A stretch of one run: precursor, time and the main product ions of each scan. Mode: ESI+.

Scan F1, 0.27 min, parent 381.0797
| m/z | rel. int. |
|---|---|
| 98.9769 | 17 |
| 110.0706 | 14 |
| 139.9999 | 11 |
| 143.0195 | 9 |
| 148.0609 | 10 |
| 158.9982 | 14 |
| 159.0259 | 12 |
| 173.0106 | 16 |
| 175.1195 | 9 |
| 184.0475 | 11 |
| 186.0071 | 11 |
| 191.0247 | 11 |
| 196.9991 | 10 |
| 203.0519 | 51 |
| 204.0169 | 11 |
| 207.0171 | 10 |
| 210.9966 | 10 |
| 217.0690 | 23 |
| 229.0046 | 18 |
| 230.0081 | 12 |
| 248.9827 | 9 |
| 379.1218 | 100 |

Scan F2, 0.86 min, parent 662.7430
| m/z | rel. int. |
|---|---|
| 84.0450 | 9 |
| 85.0294 | 6 |
| 126.0555 | 23 |
| 138.0558 | 20 |
| 141.0168 | 8 |
| 144.0653 | 34 |
| 166.0499 | 6 |
| 168.0661 | 8 |
| 186.0778 | 54 |
| 196.0616 | 10 |
| 204.0876 | 56 |
| 205.0934 | 6 |
| 214.0710 | 11 |
| 222.0985 | 6 |
| 226.0721 | 9 |
| 273.1104 | 39 |
| 291.1191 | 100 |
| 292.1205 | 14 |
| 418.1821 | 7 |
| 436.1912 | 29 |
| 437.1919 | 8 |
| 622.0278 | 32 |

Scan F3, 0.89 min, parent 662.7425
| m/z | rel. int. |
|---|---|
| 85.0297 | 6 |
| 126.0553 | 29 |
| 138.0558 | 24 |
| 141.0173 | 6 |
| 144.0656 | 31 |
| 166.0511 | 6 |
| 168.0674 | 13 |
| 178.0503 | 6 |
| 186.0784 | 40 |
| 204.0870 | 61 |
| 205.0908 | 7 |
| 214.0733 | 16 |
| 222.0976 | 7 |
| 226.0723 | 8 |
| 273.1087 | 30 |
| 291.1193 | 100 |
| 292.1245 | 19 |
| 383.1515 | 6 |
| 418.1830 | 16 |
| 436.1958 | 35 |
| 437.1949 | 13 |
| 622.0287 | 37 |

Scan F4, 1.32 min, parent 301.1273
| m/z | rel. int. |
|---|---|
| 72.0819 | 11 |
| 84.0826 | 7 |
| 86.0980 | 14 |
| 102.0541 | 6 |
| 107.0512 | 5 |
| 110.0744 | 6 |
| 120.0800 | 4 |
| 123.0796 | 4 |
| 126.0916 | 15 |
| 128.1049 | 5 |
| 129.1035 | 6 |
| 132.0998 | 6 |
| 136.0751 | 6 |
| 159.1144 | 15 |
| 167.0842 | 4 |
| 173.1339 | 8 |
| 185.0760 | 4 |
| 213.1269 | 5 |
| 213.1528 | 4 |
| 301.1261 | 100 |

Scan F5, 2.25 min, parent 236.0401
| m/z | rel. int. |
|---|---|
| 103.0540 | 19 |
| 110.0719 | 5 |
| 116.0528 | 6 |
| 120.0814 | 59 |
| 121.0843 | 6 |
| 134.0597 | 5 |
| 144.0442 | 18 |
| 162.0555 | 100 |
| 163.0593 | 11 |
| 164.0699 | 11 |
| 174.0179 | 6 |
| 184.0099 | 6 |
| 190.0202 | 5 |
| 190.0500 | 5 |
| 200.0053 | 6 |
| 202.0194 | 10 |
| 206.0158 | 5 |
| 208.0556 | 5 |
| 210.0438 | 5 |
| 218.0117 | 8 |
| 220.0295 | 14 |
| 233.9868 | 7 |

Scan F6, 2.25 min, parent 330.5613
| m/z | rel. int. |
|---|---|
| 84.0815 | 5 |
| 130.0875 | 4 |
| 134.0614 | 3 |
| 144.0464 | 5 |
| 162.0554 | 100 |
| 163.0591 | 13 |
| 184.0080 | 3 |
| 200.0018 | 6 |
| 202.0183 | 19 |
| 208.0607 | 18 |
| 218.0125 | 4 |
| 220.0292 | 9 |
| 236.0227 | 5 |
| 238.0397 | 8 |
| 246.0073 | 24 |
| 247.0098 | 4 |
| 254.0327 | 4 |
| 256.0480 | 4 |
| 264.0180 | 25 |
| 268.1927 | 9 |
| 282.0287 | 21 |
| 283.0325 | 5 |

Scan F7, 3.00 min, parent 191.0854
| m/z | rel. int. |
|---|---|
| 72.0448 | 5 |
| 78.0379 | 6 |
| 82.0536 | 5 |
| 91.0542 | 6 |
| 103.0224 | 12 |
| 105.0700 | 19 |
| 107.0512 | 15 |
| 118.0648 | 5 |
| 119.0866 | 7 |
| 128.0497 | 100 |
| 129.0519 | 8 |
| 132.0496 | 6 |
| 133.0487 | 5 |
| 133.1025 | 7 |
| 146.0603 | 76 |
| 147.0654 | 5 |

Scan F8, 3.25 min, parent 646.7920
| m/z | rel. int. |
|---|---|
| 86.0974 | 20 |
| 136.0761 | 12 |
| 143.1189 | 17 |
| 171.1132 | 47 |
| 187.1447 | 29 |
| 199.1817 | 15 |
| 215.1394 | 26 |
| 227.1767 | 15 |
| 254.1505 | 94 |
| 255.1545 | 11 |
| 261.1440 | 33 |
| 268.1651 | 17 |
| 272.1613 | 100 |
| 273.1651 | 11 |
| 286.1756 | 12 |
| 339.2405 | 27 |
| 357.2511 | 29 |
| 367.2351 | 61 |
| 368.2390 | 14 |
| 385.2456 | 45 |
| 386.2461 | 11 |
| 498.3298 | 19 |

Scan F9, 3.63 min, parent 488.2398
| m/z | rel. int. |
|---|---|
| 86.0976 | 22 |
| 108.0457 | 8 |
| 110.0730 | 13 |
| 120.0817 | 21 |
| 122.0619 | 13 |
| 126.0550 | 7 |
| 129.1022 | 8 |
| 132.1032 | 8 |
| 136.0768 | 6 |
| 138.0550 | 31 |
| 159.0927 | 10 |
| 166.0503 | 100 |
| 166.0873 | 7 |
| 167.0543 | 11 |
| 170.1185 | 10 |
| 171.1155 | 5 |
| 201.1236 | 8 |
| 242.1503 | 10 |
| 243.1333 | 6 |
| 263.1382 | 8 |
| 295.1667 | 12 |
| 488.2415 | 20 |

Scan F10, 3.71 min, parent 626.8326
| m/z | rel. int. |
|---|---|
| 86.0981 | 32 |
| 110.0720 | 9 |
| 120.0811 | 17 |
| 129.1022 | 29 |
| 136.0767 | 40 |
| 169.1322 | 8 |
| 173.1289 | 9 |
| 185.1658 | 10 |
| 201.1229 | 11 |
| 215.1069 | 9 |
| 222.0966 | 11 |
| 229.1550 | 19 |
| 233.0935 | 12 |
| 263.1396 | 16 |
| 278.1134 | 9 |
| 279.1317 | 20 |
| 328.1866 | 10 |
| 335.1370 | 13 |
| 361.1509 | 12 |
| 623.0308 | 54 |
| 624.0319 | 100 |
| 625.0388 | 14 |

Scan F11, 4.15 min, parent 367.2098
| m/z | rel. int. |
|---|---|
| 79.0550 | 7 |
| 81.0715 | 6 |
| 95.0862 | 7 |
| 107.0875 | 6 |
| 111.0791 | 6 |
| 121.1031 | 8 |
| 123.0770 | 6 |
| 131.0870 | 8 |
| 134.0977 | 7 |
| 145.1019 | 9 |
| 157.0985 | 7 |
| 159.1181 | 11 |
| 161.0956 | 10 |
| 163.0756 | 9 |
| 171.1141 | 6 |
| 185.1339 | 7 |
| 197.1342 | 8 |
| 233.0830 | 8 |
| 267.1689 | 9 |
| 351.0981 | 9 |
| 365.1909 | 13 |
| 367.2105 | 100 |

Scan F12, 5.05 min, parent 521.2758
| m/z | rel. int. |
|---|---|
| 197.1072 | 2 |
| 197.1289 | 4 |
| 215.1184 | 4 |
| 227.1550 | 2 |
| 328.2004 | 4 |
| 447.2928 | 65 |
| 448.2970 | 16 |
| 449.2959 | 4 |
| 519.3132 | 100 |

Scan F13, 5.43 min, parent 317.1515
| m/z | rel. int. |
|---|---|
| 107.0841 | 4 |
| 109.1010 | 5 |
| 120.0807 | 8 |
| 121.0942 | 5 |
| 124.0773 | 10 |
| 133.1015 | 4 |
| 138.0928 | 9 |
| 147.1172 | 7 |
| 149.0925 | 4 |
| 162.0916 | 4 |
| 178.0568 | 4 |
| 180.1019 | 100 |
| 181.1051 | 14 |
| 199.1491 | 4 |
| 204.0333 | 28 |
| 205.0351 | 5 |
| 206.0502 | 22 |
| 222.0441 | 28 |
| 223.0450 | 4 |
| 224.0595 | 21 |
| 240.0557 | 15 |
| 242.0709 | 11 |

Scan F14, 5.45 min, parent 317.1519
| m/z | rel. int. |
|---|---|
| 95.0858 | 5 |
| 105.0693 | 5 |
| 109.1034 | 6 |
| 111.0440 | 4 |
| 119.0840 | 5 |
| 120.0842 | 5 |
| 121.1015 | 7 |
| 123.0805 | 11 |
| 137.0953 | 5 |
| 138.0912 | 16 |
| 147.0818 | 5 |
| 149.0966 | 5 |
| 161.1333 | 6 |
| 171.1178 | 5 |
| 180.1021 | 100 |
| 181.1046 | 12 |
| 204.0352 | 29 |
| 206.0493 | 9 |
| 222.0439 | 21 |
| 224.0631 | 10 |
| 240.0547 | 18 |
| 258.0641 | 4 |

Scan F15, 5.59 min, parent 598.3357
| m/z | rel. int. |
|---|---|
| 123.0420 | 3 |
| 137.0567 | 3 |
| 162.0548 | 100 |
| 163.0575 | 8 |
| 180.1018 | 5 |
| 181.0807 | 4 |
| 188.0711 | 5 |
| 190.0498 | 35 |
| 191.0520 | 7 |
| 195.1013 | 2 |
| 197.0793 | 3 |
| 205.0935 | 3 |
| 205.1241 | 2 |
| 208.0609 | 48 |
| 209.0654 | 7 |
| 237.1103 | 3 |
| 295.1500 | 3 |
| 309.1351 | 3 |
| 337.2502 | 6 |
| 355.2618 | 14 |
| 356.2657 | 4 |
| 413.2634 | 6 |

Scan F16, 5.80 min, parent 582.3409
| m/z | rel. int. |
|---|---|
| 128.0496 | 4 |
| 146.0602 | 100 |
| 147.0627 | 7 |
| 162.0549 | 10 |
| 174.0548 | 57 |
| 175.0582 | 5 |
| 190.0505 | 3 |
| 192.0654 | 63 |
| 193.0685 | 7 |
| 197.0782 | 2 |
| 208.0590 | 3 |
| 337.2499 | 3 |
| 355.2622 | 6 |
| 411.2497 | 5 |

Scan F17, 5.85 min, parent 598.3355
| m/z | rel. int. |
|---|---|
| 162.0549 | 100 |
| 163.0582 | 11 |
| 190.0498 | 53 |
| 191.0530 | 7 |
| 208.0600 | 91 |
| 209.0634 | 11 |
| 245.1528 | 4 |
| 337.2510 | 3 |
| 355.2625 | 55 |
| 356.2657 | 16 |
| 357.2686 | 2 |

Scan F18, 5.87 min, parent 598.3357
| m/z | rel. int. |
|---|---|
| 145.1015 | 2 |
| 146.0601 | 5 |
| 162.0551 | 100 |
| 163.0582 | 9 |
| 190.0499 | 49 |
| 191.0531 | 6 |
| 208.0602 | 71 |
| 209.0637 | 9 |
| 245.1542 | 3 |
| 337.2509 | 2 |
| 355.2623 | 44 |
| 356.2661 | 12 |

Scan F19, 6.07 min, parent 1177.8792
| m/z | rel. int. |
|---|---|
| 339.2679 | 6 |
| 357.2781 | 100 |
| 358.2814 | 26 |
| 359.2845 | 3 |
| 373.2733 | 2 |
| 375.2884 | 17 |
| 376.2919 | 4 |
| 767.5782 | 2 |
| 785.5881 | 12 |
| 786.5915 | 6 |

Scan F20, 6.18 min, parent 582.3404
| m/z | rel. int. |
|---|---|
| 128.0500 | 3 |
| 146.0599 | 100 |
| 147.0632 | 10 |
| 159.1165 | 2 |
| 174.0549 | 65 |
| 175.0582 | 7 |
| 192.0652 | 86 |
| 193.0684 | 10 |
| 199.1480 | 2 |
| 213.1631 | 3 |
| 227.1419 | 2 |
| 245.1538 | 5 |
| 273.1844 | 3 |
| 337.2513 | 3 |
| 355.2623 | 68 |
| 356.2656 | 18 |
| 357.2695 | 2 |

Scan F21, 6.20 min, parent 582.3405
| m/z | rel. int. |
|---|---|
| 128.0493 | 3 |
| 145.1014 | 2 |
| 146.0601 | 100 |
| 147.0632 | 11 |
| 147.1165 | 2 |
| 159.1176 | 2 |
| 174.0547 | 62 |
| 175.0580 | 7 |
| 192.0652 | 74 |
| 193.0687 | 10 |
| 199.1485 | 3 |
| 213.1640 | 3 |
| 227.1797 | 2 |
| 245.1528 | 4 |
| 247.1678 | 3 |
| 273.1843 | 2 |
| 337.2520 | 3 |
| 355.2622 | 67 |
| 356.2657 | 17 |
| 357.2688 | 2 |

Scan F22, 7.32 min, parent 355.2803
| m/z | rel. int. |
|---|---|
| 109.0636 | 8 |
| 109.1022 | 10 |
| 113.0605 | 6 |
| 121.0629 | 9 |
| 123.0423 | 11 |
| 123.0820 | 12 |
| 123.1177 | 11 |
| 125.0964 | 8 |
| 135.0773 | 5 |
| 137.0569 | 12 |
| 179.1065 | 5 |
| 183.0605 | 6 |
| 191.0670 | 6 |
| 191.1750 | 10 |
| 197.0763 | 12 |
| 205.1553 | 6 |
| 209.0791 | 13 |
| 223.0937 | 11 |
| 353.1593 | 7 |
| 355.2788 | 100 |

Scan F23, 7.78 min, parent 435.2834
| m/z | rel. int. |
|---|---|
| 81.0697 | 8 |
| 95.0855 | 12 |
| 107.0836 | 10 |
| 109.0996 | 19 |
| 112.9994 | 88 |
| 121.1036 | 8 |
| 122.0263 | 19 |
| 123.0405 | 9 |
| 123.0812 | 7 |
| 123.1145 | 8 |
| 130.0496 | 7 |
| 135.1159 | 10 |
| 137.0580 | 8 |
| 149.1306 | 9 |
| 163.1481 | 7 |
| 164.0350 | 10 |
| 169.0254 | 100 |
| 170.0282 | 9 |
| 235.1327 | 9 |
| 251.1251 | 8 |
| 267.1201 | 11 |
| 433.2926 | 11 |

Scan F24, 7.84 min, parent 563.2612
| m/z | rel. int. |
|---|---|
| 123.0409 | 15 |
| 123.0779 | 5 |
| 137.0574 | 5 |
| 145.0861 | 8 |
| 176.9904 | 5 |
| 179.0677 | 4 |
| 181.0833 | 6 |
| 193.0828 | 5 |
| 197.0785 | 6 |
| 209.0791 | 6 |
| 211.0924 | 5 |
| 237.1033 | 4 |
| 255.1199 | 5 |
| 267.1187 | 4 |
| 279.1177 | 4 |
| 321.0697 | 4 |
| 417.2367 | 8 |
| 504.2505 | 5 |
| 560.3867 | 4 |
| 561.3164 | 6 |
| 561.3599 | 6 |
| 563.2606 | 100 |

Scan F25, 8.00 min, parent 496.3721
| m/z | rel. int. |
|---|---|
| 109.1015 | 33 |
| 121.0630 | 26 |
| 123.0413 | 100 |
| 123.0809 | 26 |
| 137.0571 | 49 |
| 177.0871 | 25 |
| 179.0652 | 27 |
| 181.0823 | 40 |
| 193.0829 | 59 |
| 195.0976 | 32 |
| 197.0770 | 79 |
| 209.0777 | 27 |
| 211.0919 | 31 |
| 223.0919 | 26 |
| 237.1074 | 50 |
| 251.1261 | 26 |
| 255.1186 | 24 |
| 265.1042 | 23 |
| 277.1396 | 25 |
| 307.1452 | 26 |
| 322.3457 | 80 |
| 493.2359 | 28 |

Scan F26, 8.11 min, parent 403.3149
| m/z | rel. int. |
|---|---|
| 95.0883 | 6 |
| 107.0861 | 6 |
| 109.0632 | 10 |
| 109.1008 | 11 |
| 123.0420 | 40 |
| 123.0787 | 10 |
| 124.0450 | 7 |
| 137.0957 | 5 |
| 138.0613 | 6 |
| 151.1479 | 6 |
| 161.0607 | 5 |
| 181.0844 | 9 |
| 183.0645 | 9 |
| 197.0767 | 5 |
| 198.0795 | 5 |
| 203.0692 | 11 |
| 211.0941 | 10 |
| 255.1198 | 12 |
| 271.1123 | 5 |
| 329.1490 | 8 |
| 401.2948 | 5 |
| 403.3147 | 100 |

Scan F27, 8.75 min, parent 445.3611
| m/z | rel. int. |
|---|---|
| 95.0838 | 3 |
| 123.0407 | 10 |
| 123.0786 | 3 |
| 137.0579 | 4 |
| 138.0623 | 3 |
| 139.0734 | 6 |
| 165.0540 | 3 |
| 165.0898 | 5 |
| 177.0859 | 3 |
| 179.0678 | 4 |
| 179.1042 | 4 |
| 181.0835 | 6 |
| 183.0611 | 3 |
| 197.0763 | 8 |
| 209.0767 | 5 |
| 237.1023 | 3 |
| 251.1218 | 3 |
| 255.1180 | 7 |
| 295.1493 | 3 |
| 443.2239 | 3 |
| 443.3487 | 8 |
| 445.3596 | 100 |

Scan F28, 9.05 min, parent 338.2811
| m/z | rel. int. |
|---|---|
| 93.0701 | 2 |
| 95.0846 | 2 |
| 109.1000 | 2 |
| 121.1008 | 4 |
| 123.0405 | 4 |
| 123.0786 | 4 |
| 134.0959 | 28 |
| 135.0992 | 3 |
| 137.0570 | 2 |
| 139.1116 | 1 |
| 183.0598 | 2 |
| 193.0810 | 3 |
| 209.0769 | 4 |
| 223.0915 | 2 |
| 226.1637 | 2 |
| 251.1258 | 2 |
| 266.1890 | 4 |
| 267.1937 | 10 |
| 279.1571 | 2 |
| 280.1666 | 3 |
| 336.1812 | 2 |
| 338.2804 | 100 |

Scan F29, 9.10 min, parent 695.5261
| m/z | rel. int. |
|---|---|
| 142.0250 | 2 |
| 264.2670 | 4 |
| 265.2504 | 3 |
| 282.2772 | 16 |
| 283.2806 | 3 |
| 300.2872 | 17 |
| 301.2905 | 5 |
| 536.4984 | 6 |
| 537.5016 | 3 |
| 554.5085 | 100 |
| 555.5118 | 42 |
| 556.5150 | 8 |

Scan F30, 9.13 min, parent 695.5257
| m/z | rel. int. |
|---|---|
| 142.0257 | 2 |
| 264.2661 | 5 |
| 265.2509 | 3 |
| 282.2766 | 16 |
| 283.2804 | 3 |
| 300.2871 | 20 |
| 301.2898 | 4 |
| 536.4985 | 6 |
| 537.5020 | 3 |
| 554.5081 | 100 |
| 555.5112 | 41 |
| 556.5141 | 8 |

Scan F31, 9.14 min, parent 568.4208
| m/z | rel. int. |
|---|---|
| 119.0847 | 56 |
| 121.1008 | 27 |
| 131.0845 | 29 |
| 133.1001 | 54 |
| 135.1157 | 25 |
| 143.0842 | 27 |
| 145.1000 | 100 |
| 147.1158 | 37 |
| 157.0997 | 64 |
| 159.1153 | 55 |
| 169.0993 | 28 |
| 171.1155 | 52 |
| 173.1310 | 49 |
| 175.1464 | 49 |
| 183.1149 | 42 |
| 185.1308 | 42 |
| 187.1460 | 32 |
| 197.1304 | 48 |
| 209.1300 | 51 |
| 211.1458 | 40 |
| 338.2574 | 51 |
| 568.4217 | 39 |

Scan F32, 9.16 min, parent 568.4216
| m/z | rel. int. |
|---|---|
| 105.0692 | 28 |
| 119.0846 | 63 |
| 121.1003 | 32 |
| 131.0845 | 27 |
| 133.1002 | 64 |
| 143.0844 | 32 |
| 145.1002 | 100 |
| 147.1155 | 38 |
| 157.0997 | 62 |
| 159.1156 | 62 |
| 169.1000 | 32 |
| 171.1153 | 55 |
| 173.1308 | 56 |
| 175.1466 | 42 |
| 183.1149 | 40 |
| 185.1304 | 44 |
| 187.1458 | 27 |
| 197.1304 | 49 |
| 209.1307 | 51 |
| 211.1461 | 38 |
| 338.2567 | 40 |
| 568.4211 | 32 |

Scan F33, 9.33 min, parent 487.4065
| m/z | rel. int. |
|---|---|
| 109.1016 | 2 |
| 123.0406 | 8 |
| 137.0557 | 4 |
| 179.0673 | 3 |
| 181.0790 | 4 |
| 183.0626 | 2 |
| 193.0829 | 3 |
| 195.0989 | 4 |
| 197.0761 | 4 |
| 207.0966 | 2 |
| 209.0776 | 4 |
| 235.1255 | 2 |
| 237.1058 | 3 |
| 255.1172 | 2 |
| 268.2988 | 2 |
| 283.1139 | 3 |
| 294.1728 | 2 |
| 326.2857 | 8 |
| 327.2880 | 2 |
| 353.1868 | 2 |
| 485.3857 | 13 |
| 487.4062 | 100 |

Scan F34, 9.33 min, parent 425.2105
| m/z | rel. int. |
|---|---|
| 109.1017 | 45 |
| 121.0992 | 35 |
| 123.0407 | 100 |
| 123.0794 | 59 |
| 137.0574 | 48 |
| 165.0890 | 41 |
| 179.0650 | 34 |
| 179.1013 | 30 |
| 181.0811 | 51 |
| 183.0604 | 35 |
| 193.0811 | 37 |
| 195.0980 | 32 |
| 209.0768 | 52 |
| 223.0899 | 47 |
| 237.1071 | 73 |
| 251.1252 | 38 |
| 277.1372 | 39 |
| 295.1515 | 53 |
| 411.3611 | 55 |
| 423.1975 | 32 |
| 423.2312 | 35 |
| 425.2094 | 33 |

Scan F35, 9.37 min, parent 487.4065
| m/z | rel. int. |
|---|---|
| 121.0619 | 3 |
| 123.0406 | 13 |
| 137.0563 | 8 |
| 139.0748 | 4 |
| 165.0492 | 3 |
| 179.0664 | 4 |
| 179.1036 | 4 |
| 181.0829 | 10 |
| 183.0650 | 3 |
| 195.0992 | 4 |
| 197.0781 | 4 |
| 209.0753 | 10 |
| 221.1143 | 4 |
| 223.0952 | 3 |
| 235.1290 | 3 |
| 237.1064 | 5 |
| 239.0870 | 4 |
| 255.1175 | 7 |
| 267.1204 | 3 |
| 485.2340 | 3 |
| 485.3875 | 10 |
| 487.4071 | 100 |

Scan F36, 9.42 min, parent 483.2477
| m/z | rel. int. |
|---|---|
| 121.0616 | 24 |
| 123.0412 | 100 |
| 123.0812 | 23 |
| 137.0561 | 30 |
| 177.0843 | 26 |
| 179.0656 | 27 |
| 181.0811 | 50 |
| 193.0819 | 28 |
| 195.0992 | 27 |
| 209.0751 | 37 |
| 221.1112 | 28 |
| 223.0915 | 30 |
| 235.1267 | 32 |
| 237.1068 | 48 |
| 249.1082 | 22 |
| 253.1010 | 18 |
| 267.1158 | 21 |
| 291.1527 | 18 |
| 295.1484 | 29 |
| 353.1863 | 18 |
| 481.2642 | 28 |
| 483.2481 | 24 |

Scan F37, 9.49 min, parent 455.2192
| m/z | rel. int. |
|---|---|
| 121.0642 | 16 |
| 123.0418 | 100 |
| 123.0791 | 21 |
| 137.0576 | 23 |
| 161.1304 | 17 |
| 164.0773 | 16 |
| 165.0512 | 18 |
| 179.1031 | 25 |
| 181.0822 | 25 |
| 183.0591 | 16 |
| 193.0818 | 29 |
| 195.0969 | 18 |
| 197.0763 | 30 |
| 209.0760 | 29 |
| 221.1121 | 16 |
| 223.0927 | 25 |
| 235.1253 | 16 |
| 237.1076 | 21 |
| 251.1224 | 16 |
| 255.1178 | 25 |
| 267.1200 | 25 |
| 269.1323 | 15 |

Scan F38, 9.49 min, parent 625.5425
| m/z | rel. int. |
|---|---|
| 115.0857 | 5 |
| 289.9400 | 2 |
| 331.9497 | 2 |
| 365.3126 | 4 |
| 383.3231 | 2 |
| 393.9670 | 5 |
| 413.9719 | 3 |
| 415.9666 | 2 |
| 455.9822 | 3 |
| 475.9879 | 3 |
| 477.9839 | 6 |
| 539.9991 | 16 |
| 541.0018 | 4 |
| 558.0105 | 5 |
| 622.0205 | 100 |
| 623.0234 | 35 |
| 624.0259 | 6 |
| 625.5443 | 4 |

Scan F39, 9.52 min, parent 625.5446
| m/z | rel. int. |
|---|---|
| 115.0858 | 5 |
| 331.9499 | 3 |
| 365.3115 | 3 |
| 366.3024 | 2 |
| 383.3227 | 3 |
| 393.9649 | 5 |
| 413.9743 | 3 |
| 415.9686 | 3 |
| 455.9816 | 3 |
| 475.9874 | 4 |
| 477.9852 | 6 |
| 539.9989 | 16 |
| 541.0032 | 3 |
| 558.0101 | 5 |
| 622.0207 | 100 |
| 623.0235 | 35 |
| 624.0254 | 6 |
| 625.5428 | 3 |

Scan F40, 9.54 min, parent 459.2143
| m/z | rel. int. |
|---|---|
| 95.0477 | 13 |
| 97.0648 | 18 |
| 123.0412 | 100 |
| 123.0780 | 22 |
| 137.0558 | 50 |
| 165.0531 | 14 |
| 181.0811 | 29 |
| 183.0607 | 27 |
| 193.0825 | 18 |
| 195.0970 | 17 |
| 197.0766 | 42 |
| 223.0927 | 14 |
| 235.1278 | 13 |
| 237.1068 | 16 |
| 251.1251 | 15 |
| 253.1001 | 18 |
| 255.1168 | 60 |
| 269.1299 | 32 |
| 329.1530 | 18 |
| 457.2199 | 13 |
| 457.3405 | 13 |
| 459.2161 | 19 |

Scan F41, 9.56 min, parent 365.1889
| m/z | rel. int. |
|---|---|
| 97.0645 | 22 |
| 123.0410 | 37 |
| 179.0643 | 23 |
| 179.1021 | 23 |
| 181.0808 | 20 |
| 195.0984 | 22 |
| 209.0779 | 31 |
| 223.0937 | 20 |
| 237.1070 | 18 |
| 263.1220 | 23 |
| 284.2924 | 44 |
| 294.1812 | 27 |
| 305.2044 | 23 |
| 307.1478 | 21 |
| 308.1970 | 86 |
| 309.2034 | 100 |
| 310.2078 | 28 |
| 363.1412 | 19 |
| 363.1711 | 27 |
| 363.2129 | 30 |
| 363.2491 | 24 |
| 365.1917 | 56 |

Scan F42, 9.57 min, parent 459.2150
| m/z | rel. int. |
|---|---|
| 109.0997 | 15 |
| 123.0410 | 100 |
| 123.0794 | 21 |
| 137.0564 | 30 |
| 139.0734 | 28 |
| 165.0505 | 16 |
| 179.0652 | 21 |
| 181.0815 | 45 |
| 183.0618 | 25 |
| 195.0979 | 34 |
| 197.0757 | 43 |
| 209.0776 | 16 |
| 211.0929 | 15 |
| 223.0945 | 16 |
| 237.1089 | 19 |
| 253.1372 | 18 |
| 255.1172 | 40 |
| 269.1326 | 40 |
| 295.1485 | 15 |
| 325.1582 | 16 |
| 329.1511 | 25 |
| 457.3434 | 23 |

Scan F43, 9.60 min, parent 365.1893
| m/z | rel. int. |
|---|---|
| 95.0843 | 12 |
| 121.0628 | 15 |
| 123.0406 | 18 |
| 123.0780 | 9 |
| 137.0557 | 9 |
| 179.0649 | 9 |
| 181.0815 | 14 |
| 193.0856 | 14 |
| 209.0761 | 15 |
| 221.1127 | 11 |
| 223.0912 | 17 |
| 235.1261 | 12 |
| 237.1068 | 29 |
| 291.1546 | 10 |
| 294.1831 | 55 |
| 307.1445 | 15 |
| 308.1967 | 100 |
| 309.2050 | 44 |
| 363.1741 | 22 |
| 363.2086 | 14 |
| 363.2484 | 17 |
| 365.1890 | 42 |

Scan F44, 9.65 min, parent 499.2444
| m/z | rel. int. |
|---|---|
| 123.0407 | 100 |
| 123.0789 | 19 |
| 137.0563 | 37 |
| 163.0730 | 24 |
| 179.0654 | 20 |
| 179.1043 | 25 |
| 181.0816 | 64 |
| 193.0794 | 38 |
| 195.0980 | 44 |
| 197.0778 | 37 |
| 209.0760 | 33 |
| 221.1135 | 24 |
| 223.0921 | 32 |
| 235.1293 | 19 |
| 237.1079 | 63 |
| 251.1207 | 26 |
| 255.1179 | 44 |
| 267.1207 | 21 |
| 295.1505 | 31 |
| 369.1811 | 26 |
| 497.2599 | 20 |
| 499.2406 | 24 |

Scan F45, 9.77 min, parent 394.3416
| m/z | rel. int. |
|---|---|
| 134.0951 | 13 |
| 135.0984 | 1 |
| 322.2484 | 2 |
| 323.2562 | 3 |
| 394.3415 | 100 |

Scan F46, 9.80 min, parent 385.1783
| m/z | rel. int. |
|---|---|
| 109.0627 | 13 |
| 121.0602 | 17 |
| 123.0406 | 58 |
| 123.0790 | 20 |
| 125.0196 | 17 |
| 137.0557 | 41 |
| 137.0968 | 14 |
| 138.0631 | 15 |
| 179.0641 | 31 |
| 179.1024 | 15 |
| 181.0819 | 36 |
| 183.0613 | 47 |
| 193.0810 | 18 |
| 195.0982 | 20 |
| 197.0755 | 20 |
| 223.0898 | 13 |
| 237.1066 | 23 |
| 253.0984 | 18 |
| 255.1165 | 100 |
| 295.1470 | 15 |
| 383.1963 | 19 |
| 385.1757 | 14 |

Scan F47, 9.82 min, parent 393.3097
| m/z | rel. int. |
|---|---|
| 109.1006 | 17 |
| 123.0405 | 14 |
| 134.0950 | 18 |
| 179.0652 | 17 |
| 191.0664 | 15 |
| 193.0818 | 27 |
| 209.0743 | 21 |
| 209.1299 | 16 |
| 221.1139 | 14 |
| 223.0918 | 28 |
| 237.1058 | 16 |
| 249.1065 | 17 |
| 253.1565 | 25 |
| 267.1749 | 13 |
| 268.1790 | 100 |
| 269.1823 | 28 |
| 277.1362 | 19 |
| 333.1956 | 21 |
| 391.1699 | 13 |
| 391.2054 | 30 |
| 391.2411 | 51 |
| 393.3106 | 89 |

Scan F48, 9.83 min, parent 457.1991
| m/z | rel. int. |
|---|---|
| 121.0618 | 21 |
| 123.0407 | 100 |
| 137.0556 | 47 |
| 165.0487 | 19 |
| 179.0641 | 19 |
| 181.0807 | 46 |
| 183.0604 | 30 |
| 193.0798 | 27 |
| 195.0972 | 43 |
| 197.0761 | 53 |
| 209.0752 | 23 |
| 211.0927 | 23 |
| 223.0925 | 25 |
| 237.1060 | 43 |
| 251.1214 | 28 |
| 253.1013 | 18 |
| 255.1162 | 45 |
| 267.1160 | 28 |
| 269.1336 | 21 |
| 325.1594 | 23 |
| 455.2211 | 18 |
| 455.3261 | 27 |

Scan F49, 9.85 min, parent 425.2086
| m/z | rel. int. |
|---|---|
| 95.0848 | 17 |
| 121.0994 | 22 |
| 123.0399 | 66 |
| 123.0796 | 21 |
| 137.0551 | 20 |
| 163.0704 | 20 |
| 165.0887 | 100 |
| 177.0871 | 58 |
| 179.0674 | 21 |
| 179.1035 | 24 |
| 181.0814 | 29 |
| 183.0598 | 36 |
| 191.1047 | 31 |
| 193.0805 | 25 |
| 195.0947 | 25 |
| 197.0759 | 19 |
| 223.0899 | 31 |
| 237.1051 | 32 |
| 255.1189 | 28 |
| 277.1389 | 17 |
| 423.1963 | 18 |
| 425.2083 | 20 |

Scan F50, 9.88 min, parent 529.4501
| m/z | rel. int. |
|---|---|
| 123.0405 | 17 |
| 123.0781 | 3 |
| 137.0563 | 8 |
| 165.0491 | 4 |
| 181.0811 | 12 |
| 193.0782 | 5 |
| 195.0962 | 4 |
| 197.0758 | 9 |
| 207.0931 | 4 |
| 209.0751 | 10 |
| 211.0905 | 4 |
| 221.1111 | 4 |
| 223.0900 | 4 |
| 251.1234 | 5 |
| 253.1004 | 4 |
| 255.1146 | 7 |
| 267.1161 | 6 |
| 271.1094 | 4 |
| 329.1482 | 3 |
| 527.3864 | 8 |
| 527.4331 | 14 |
| 529.4512 | 100 |

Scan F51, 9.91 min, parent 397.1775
| m/z | rel. int. |
|---|---|
| 97.0620 | 17 |
| 109.0627 | 16 |
| 121.0624 | 20 |
| 123.0401 | 38 |
| 123.0794 | 12 |
| 134.0938 | 14 |
| 139.0706 | 12 |
| 179.0645 | 18 |
| 181.0809 | 28 |
| 183.0621 | 15 |
| 193.0818 | 23 |
| 195.0980 | 17 |
| 207.0952 | 21 |
| 209.0752 | 47 |
| 211.0914 | 17 |
| 223.0900 | 18 |
| 237.1047 | 19 |
| 252.1725 | 18 |
| 255.1188 | 19 |
| 267.1156 | 17 |
| 394.3396 | 100 |
| 395.3429 | 56 |

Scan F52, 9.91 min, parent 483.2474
| m/z | rel. int. |
|---|---|
| 121.0607 | 34 |
| 123.0402 | 100 |
| 137.0563 | 40 |
| 179.0656 | 27 |
| 181.0795 | 55 |
| 193.0803 | 45 |
| 195.0950 | 24 |
| 197.0772 | 31 |
| 209.0753 | 42 |
| 221.1142 | 36 |
| 223.0920 | 35 |
| 235.1254 | 42 |
| 237.1070 | 57 |
| 251.1226 | 53 |
| 253.1017 | 26 |
| 253.1379 | 23 |
| 255.1137 | 27 |
| 267.1169 | 24 |
| 295.1488 | 34 |
| 351.1719 | 32 |
| 481.2389 | 42 |
| 483.2476 | 31 |

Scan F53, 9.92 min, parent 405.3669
| m/z | rel. int. |
|---|---|
| 97.0638 | 7 |
| 111.0430 | 28 |
| 123.0401 | 18 |
| 123.0774 | 11 |
| 137.0574 | 31 |
| 138.0627 | 10 |
| 177.0878 | 12 |
| 179.0658 | 7 |
| 179.1028 | 9 |
| 181.0821 | 12 |
| 183.0579 | 9 |
| 195.0970 | 6 |
| 197.0754 | 17 |
| 233.1205 | 6 |
| 255.1177 | 17 |
| 329.1568 | 11 |
| 347.1771 | 8 |
| 347.2504 | 10 |
| 349.1586 | 7 |
| 403.2822 | 15 |
| 403.3121 | 26 |
| 405.3652 | 100 |

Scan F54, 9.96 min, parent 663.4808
| m/z | rel. int. |
|---|---|
| 123.0402 | 18 |
| 137.0554 | 11 |
| 181.0813 | 10 |
| 193.0806 | 6 |
| 195.0965 | 6 |
| 197.0745 | 9 |
| 209.0750 | 6 |
| 211.0915 | 6 |
| 255.1176 | 8 |
| 271.1115 | 6 |
| 329.1505 | 8 |
| 341.1501 | 5 |
| 343.1660 | 6 |
| 345.1477 | 5 |
| 421.2620 | 12 |
| 576.4516 | 11 |
| 577.4540 | 5 |
| 660.4208 | 6 |
| 660.9209 | 5 |
| 661.1692 | 7 |
| 661.5108 | 6 |
| 663.4810 | 100 |

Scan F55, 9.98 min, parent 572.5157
| m/z | rel. int. |
|---|---|
| 123.0399 | 24 |
| 137.0556 | 17 |
| 181.0815 | 18 |
| 183.0598 | 11 |
| 195.0945 | 14 |
| 197.0756 | 12 |
| 209.0744 | 12 |
| 237.1065 | 11 |
| 251.1203 | 10 |
| 252.2633 | 10 |
| 255.1160 | 15 |
| 264.2646 | 47 |
| 265.2501 | 16 |
| 282.2744 | 100 |
| 283.2790 | 19 |
| 295.1451 | 12 |
| 300.2845 | 42 |
| 313.1559 | 9 |
| 329.1519 | 19 |
| 536.4907 | 18 |
| 554.5046 | 60 |
| 555.5086 | 24 |

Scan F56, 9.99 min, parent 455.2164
| m/z | rel. int. |
|---|---|
| 123.0401 | 29 |
| 125.0209 | 7 |
| 137.0555 | 18 |
| 165.0528 | 7 |
| 179.0649 | 9 |
| 179.1033 | 7 |
| 181.0813 | 17 |
| 183.0584 | 8 |
| 187.0338 | 100 |
| 193.0811 | 17 |
| 195.0946 | 8 |
| 197.0765 | 9 |
| 209.0763 | 16 |
| 221.1122 | 7 |
| 223.0914 | 10 |
| 237.1059 | 7 |
| 251.1201 | 7 |
| 253.1013 | 7 |
| 255.1187 | 9 |
| 267.1175 | 8 |
| 325.1576 | 7 |
| 453.3252 | 14 |

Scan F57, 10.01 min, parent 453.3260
| m/z | rel. int. |
|---|---|
| 121.0591 | 7 |
| 123.0398 | 15 |
| 137.0550 | 10 |
| 163.0708 | 9 |
| 177.0851 | 5 |
| 179.0659 | 5 |
| 181.0805 | 14 |
| 187.0336 | 100 |
| 188.0361 | 11 |
| 193.0813 | 13 |
| 195.0966 | 6 |
| 197.0743 | 7 |
| 205.0806 | 5 |
| 209.0748 | 19 |
| 223.0912 | 9 |
| 235.1288 | 5 |
| 237.1045 | 6 |
| 251.1223 | 7 |
| 267.1148 | 8 |
| 295.1468 | 5 |
| 451.2296 | 7 |
| 453.3232 | 11 |

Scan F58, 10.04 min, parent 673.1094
| m/z | rel. int. |
|---|---|
| 123.0401 | 12 |
| 137.0552 | 9 |
| 179.1026 | 3 |
| 181.0821 | 7 |
| 193.0801 | 5 |
| 195.0948 | 5 |
| 197.0753 | 9 |
| 209.0747 | 5 |
| 223.0906 | 5 |
| 237.1074 | 5 |
| 251.1222 | 3 |
| 253.1018 | 3 |
| 255.1168 | 7 |
| 295.1474 | 3 |
| 311.1421 | 4 |
| 313.1562 | 4 |
| 329.1526 | 10 |
| 369.1822 | 4 |
| 385.1767 | 4 |
| 671.3677 | 9 |
| 671.5453 | 10 |
| 673.1070 | 100 |

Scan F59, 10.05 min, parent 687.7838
| m/z | rel. int. |
|---|---|
| 123.0403 | 20 |
| 137.0547 | 19 |
| 181.0811 | 9 |
| 193.0815 | 7 |
| 195.0954 | 12 |
| 197.0742 | 12 |
| 209.0752 | 9 |
| 211.0893 | 11 |
| 235.1271 | 7 |
| 237.1070 | 8 |
| 253.0995 | 7 |
| 255.1177 | 10 |
| 267.1156 | 7 |
| 295.1451 | 7 |
| 329.1518 | 12 |
| 341.1523 | 9 |
| 369.1831 | 7 |
| 385.1759 | 11 |
| 685.4213 | 14 |
| 685.5575 | 32 |
| 685.6248 | 6 |
| 687.7819 | 100 |

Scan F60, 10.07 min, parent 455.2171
| m/z | rel. int. |
|---|---|
| 121.0602 | 20 |
| 123.0400 | 56 |
| 137.0552 | 25 |
| 164.0773 | 12 |
| 177.0867 | 13 |
| 181.0797 | 29 |
| 183.0601 | 16 |
| 187.0331 | 100 |
| 191.0639 | 12 |
| 193.0798 | 23 |
| 195.0924 | 16 |
| 197.0755 | 15 |
| 209.0767 | 36 |
| 223.0905 | 13 |
| 235.1248 | 16 |
| 237.1059 | 19 |
| 251.1177 | 17 |
| 255.1145 | 18 |
| 267.1154 | 18 |
| 295.1467 | 12 |
| 323.1458 | 12 |
| 455.2159 | 13 |

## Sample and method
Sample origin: Mus musculus
Mass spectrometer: maXis
Preparation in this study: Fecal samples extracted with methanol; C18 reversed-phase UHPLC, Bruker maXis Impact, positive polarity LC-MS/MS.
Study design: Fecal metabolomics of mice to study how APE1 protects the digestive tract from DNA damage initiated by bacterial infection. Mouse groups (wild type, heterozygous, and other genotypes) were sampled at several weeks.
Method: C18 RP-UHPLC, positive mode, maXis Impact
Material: feces
Extract: methanol
Study: SEED Mouse Fecal
Repository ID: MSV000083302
